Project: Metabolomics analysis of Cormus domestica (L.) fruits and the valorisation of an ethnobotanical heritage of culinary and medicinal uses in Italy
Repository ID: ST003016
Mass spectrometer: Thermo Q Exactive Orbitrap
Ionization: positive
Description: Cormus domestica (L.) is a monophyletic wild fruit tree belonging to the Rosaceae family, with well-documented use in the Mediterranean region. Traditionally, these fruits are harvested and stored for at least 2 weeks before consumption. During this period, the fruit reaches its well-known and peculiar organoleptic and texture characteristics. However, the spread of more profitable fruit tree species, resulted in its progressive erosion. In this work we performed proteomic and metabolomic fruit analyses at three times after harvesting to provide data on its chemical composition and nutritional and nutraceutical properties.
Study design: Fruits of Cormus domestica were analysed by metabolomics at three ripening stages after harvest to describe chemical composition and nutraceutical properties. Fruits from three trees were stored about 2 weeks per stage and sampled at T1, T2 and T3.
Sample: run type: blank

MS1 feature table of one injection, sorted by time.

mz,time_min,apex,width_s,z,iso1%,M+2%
196.0138,11.76,2.7e5,6,-,-,-
477.3912,11.76,4.2e5,2,-,-,-
315.1778,11.76,3.7e5,38,-,-,-
476.9065,11.76,2.8e5,6,-,-,-
125.0960,11.76,2.8e5,4,-,-,-
125.1072,11.76,2.7e5,3,-,-,-
571.3873,11.78,3.0e5,2,-,-,-
74.0972,11.78,2.5e5,2,-,-,-
184.9768,11.78,3.1e5,4,-,-,-
128.0705,11.78,2.9e5,2,-,-,-
149.0229,11.79,1.3e6,1,-,-,-
481.2524,11.79,2.9e5,3,-,-,-
209.0004,11.79,2.6e5,3,-,-,-
328.9001,11.79,2.5e5,4,-,-,-
155.0676,11.79,2.5e5,3,-,-,-
631.5744,11.79,1.5e6,2,1,47,-
659.5218,11.79,9.6e5,4,-,-,-
449.3956,11.79,6.2e5,2,-,-,-
599.4284,11.79,3.8e5,2,-,-,-
215.0522,11.79,2.5e5,3,-,-,-
273.1671,11.80,6.0e5,11,-,-,-
116.9900,11.80,5.8e5,10,-,-,-
221.9378,11.80,3.7e5,20,-,-,-
265.1409,11.80,2.9e5,5,-,-,-
215.0886,11.80,2.8e5,6,-,-,-
183.0262,11.80,2.8e5,3,-,-,-
692.5512,11.80,2.7e5,3,-,-,-
127.0727,11.80,2.6e5,1,-,-,-
691.5480,11.81,5.7e5,4,-,-,-
379.2453,11.81,4.0e5,38,-,-,-
281.1359,11.81,3.2e5,45,-,-,-
174.9828,11.81,3.1e5,15,-,-,-
289.1772,11.81,2.7e5,3,-,-,-
282.0478,11.81,2.6e5,2,-,-,-
235.9098,11.82,4.2e5,50,-,-,-
135.9997,11.82,3.4e5,35,-,-,-
212.9352,11.82,3.2e5,3,-,-,-
219.0264,11.82,3.2e5,23,-,-,-
179.1038,11.82,2.9e5,3,-,-,-
83.0102,11.82,2.8e5,9,-,-,-
172.9877,11.83,7.5e5,127,-,-,-
689.5326,11.83,3.6e5,2,-,-,-
271.1514,11.83,3.4e5,27,-,-,-
193.1194,11.83,2.7e5,4,-,-,-
631.4904,11.83,3.5e5,2,-,-,-
120.0196,11.83,3.1e5,4,-,-,-
237.0738,11.83,2.9e5,24,-,-,-
199.0576,11.84,3.5e5,17,-,-,-
133.0396,11.84,3.5e5,6,-,-,-
142.0837,11.84,3.4e5,37,-,-,-
381.2975,11.84,3.2e5,17,-,-,-
286.9589,11.84,3.0e5,11,-,-,-
517.3706,11.84,2.9e5,11,-,-,-
900.8083,11.84,2.8e5,6,-,-,-
141.9585,11.85,8.5e5,12,-,-,-
101.0031,11.85,2.9e5,15,-,-,-
160.9898,11.85,2.9e5,11,-,-,-
143.0677,11.85,2.7e5,3,-,-,-
128.0694,11.85,2.6e5,3,-,-,-
149.0231,11.86,1.7e6,6,-,-,-
658.5095,11.86,5.8e5,4,-,-,-
162.0301,11.86,3.1e5,7,-,-,-
104.0705,11.87,2.8e5,2,-,-,-
657.5061,11.88,1.3e6,4,-,-,-
195.0987,11.88,6.2e5,124,-,-,-
523.6003,11.88,3.4e5,8,-,-,-
306.9321,11.88,2.9e5,5,-,-,-
315.8867,11.88,3.3e5,18,-,-,-
297.2401,11.88,3.2e5,13,-,-,-
158.0867,11.88,3.1e5,20,-,-,-
249.1094,11.88,3.0e5,10,-,-,-
167.9879,11.88,2.7e5,15,-,-,-
176.0228,11.89,2.6e5,7,-,-,-
199.1691,11.89,2.6e5,3,-,-,-
125.1073,11.89,3.6e5,3,-,-,-
138.9893,11.89,3.2e5,31,-,-,-
100.0756,11.89,2.9e5,2,-,-,-
269.1722,11.90,3.7e5,34,-,-,-
287.1326,11.90,3.2e5,10,-,-,-
336.2590,11.90,2.7e5,3,-,-,-
74.0680,11.90,3.5e5,9,-,-,-
365.1055,11.90,2.7e5,8,-,-,-
362.2406,11.91,2.8e5,7,-,-,-
283.1515,11.92,3.9e5,58,-,-,-
186.0453,11.92,3.9e5,84,-,-,-
133.0394,11.92,2.9e5,3,-,-,-
183.0264,11.92,2.7e5,2,-,-,-
149.0231,11.92,1.7e6,5,-,-,-
155.1540,11.92,3.6e5,49,-,-,-
150.9687,11.92,3.4e5,19,-,-,-
117.1467,11.93,3.6e5,16,-,-,-
285.1308,11.93,2.9e5,1,-,-,-
202.9459,11.93,2.9e5,26,-,-,-
299.1465,11.94,3.7e5,14,-,-,-
225.1457,11.94,3.7e5,55,-,-,-
147.0502,11.94,3.3e5,3,-,-,-
141.0909,11.94,2.9e5,4,-,-,-
133.0303,11.95,3.9e5,7,-,-,-
159.9671,11.95,2.6e5,6,-,-,-
684.2027,11.95,2.5e6,2,1,65,49
689.1581,11.95,8.8e5,2,1,68,53
141.9585,11.95,7.9e5,5,-,-,-
712.2338,11.95,5.9e5,2,-,-,-
203.0581,11.95,3.4e5,12,-,-,-
334.9147,11.95,3.1e5,26,-,-,-
94.0651,11.95,3.0e5,7,-,-,-
418.4016,11.96,5.3e5,2,-,-,-
221.9378,11.96,3.8e5,9,-,-,-
128.9888,11.96,3.3e5,17,-,-,-
101.0031,11.96,2.9e5,4,-,-,-
243.2873,11.96,2.8e5,7,-,-,-
396.4197,11.97,7.9e5,2,-,-,-
317.1147,11.97,4.9e5,53,-,-,-
185.0782,11.97,4.3e5,53,-,-,-
315.8868,11.97,3.1e5,5,-,-,-
314.9311,11.97,2.6e5,5,-,-,-
331.2167,11.97,3.6e5,56,-,-,-
832.8210,11.97,3.5e5,35,-,-,-
337.1983,11.97,3.0e5,17,-,-,-
389.3970,11.97,2.6e5,5,-,-,-
310.8671,11.98,3.9e5,16,-,-,-
476.9065,11.98,3.5e5,11,-,-,-
128.0702,11.98,3.3e5,2,-,-,-
367.2452,11.98,3.3e5,14,-,-,-
622.8417,11.98,3.2e5,21,-,-,-
227.0886,11.98,3.2e5,21,-,-,-
237.0738,11.98,3.1e5,3,-,-,-
518.8472,11.98,2.9e5,6,-,-,-
179.1038,11.98,2.8e5,4,-,-,-
184.9768,11.98,2.8e5,5,-,-,-
157.0018,11.98,2.7e5,3,-,-,-
216.9994,11.98,4.0e5,17,-,-,-
215.0886,11.98,3.2e5,5,-,-,-
262.9924,11.98,3.1e5,22,-,-,-
167.9880,11.98,2.9e5,2,-,-,-
167.0677,11.99,3.3e5,32,-,-,-
257.1357,11.99,3.2e5,3,-,-,-
196.0137,11.99,2.8e5,3,-,-,-
286.9589,11.99,2.8e5,5,-,-,-
328.8998,11.99,2.8e5,7,-,-,-
453.3698,11.99,4.8e5,2,-,-,-
172.0942,11.99,3.4e5,9,-,-,-
152.9691,11.99,3.1e5,2,-,-,-
123.0501,11.99,2.6e5,3,-,-,-
501.3758,12.00,3.1e5,6,-,-,-
249.1096,12.00,3.0e5,6,-,-,-
104.1069,12.01,3.7e5,18,-,-,-
90.0912,12.01,3.0e5,3,-,-,-
306.9322,12.01,3.0e5,4,-,-,-
329.7031,12.02,5.6e5,2,-,-,-
83.0102,12.02,3.4e5,5,-,-,-
510.8337,12.02,3.4e5,12,-,-,-
848.5361,12.02,3.2e5,2,-,-,-
959.6574,12.03,1.5e6,3,1,56,-
325.2030,12.03,1.1e6,3,2,42,-
939.6889,12.03,9.3e5,3,1,62,-
773.3432,12.03,8.4e5,3,1,41,-
345.7163,12.03,4.4e5,1,-,-,-
841.3305,12.03,3.5e5,2,-,-,-
835.3128,12.03,2.6e5,1,-,-,-
305.1385,12.03,2.0e6,3,1,18,-
631.3513,12.03,1.9e6,3,1,43,-
705.3559,12.03,1.6e6,3,1,42,-
341.2161,12.03,1.5e6,3,2,44,-
193.0130,12.03,1.3e6,2,-,-,-
337.1644,12.03,1.1e6,3,1,36,-
655.3182,12.03,1.0e6,3,1,43,66
334.2087,12.03,9.6e5,2,2,52,-
207.0287,12.03,9.4e5,3,-,-,-
165.0182,12.03,9.0e5,2,-,-,-
663.3781,12.03,9.0e5,2,-,-,-
578.4416,12.03,7.7e5,2,-,-,-
435.2736,12.03,6.8e5,2,-,-,-
647.4004,12.03,6.8e5,2,1,60,-
566.3728,12.03,6.8e5,2,-,-,-
699.3385,12.03,6.4e5,3,-,-,-
142.3439,12.03,5.7e5,2,-,-,-
582.3856,12.03,5.3e5,1,2,72,-
634.5038,12.03,4.5e5,2,-,-,-
659.3147,12.03,4.4e5,2,-,-,-
615.3735,12.03,3.6e5,2,-,-,-
225.0393,12.04,1.6e6,2,-,-,-
847.5309,12.04,4.2e5,3,-,-,-
647.3242,12.04,3.6e5,2,-,-,-
652.8259,12.04,3.2e5,7,-,-,-
749.4443,12.04,2.8e5,1,-,-,-
195.0176,12.04,4.3e5,25,-,-,-
176.0228,12.04,3.5e5,13,-,-,-
334.9147,12.04,3.3e5,5,-,-,-
174.1851,12.04,3.3e5,31,-,-,-
243.2875,12.04,3.0e5,4,-,-,-
1043.7883,12.05,1.8e6,2,1,76,28
74.0974,12.05,2.8e5,10,-,-,-
475.4142,12.05,1.4e6,2,1,31,-
565.3838,12.05,7.6e5,2,-,-,-
141.9582,12.05,7.2e5,2,-,-,-
107.0491,12.05,6.9e5,2,-,-,-
559.3665,12.05,5.8e5,2,-,-,-
209.0005,12.05,3.6e5,2,-,-,-
476.9068,12.05,3.0e5,7,-,-,-
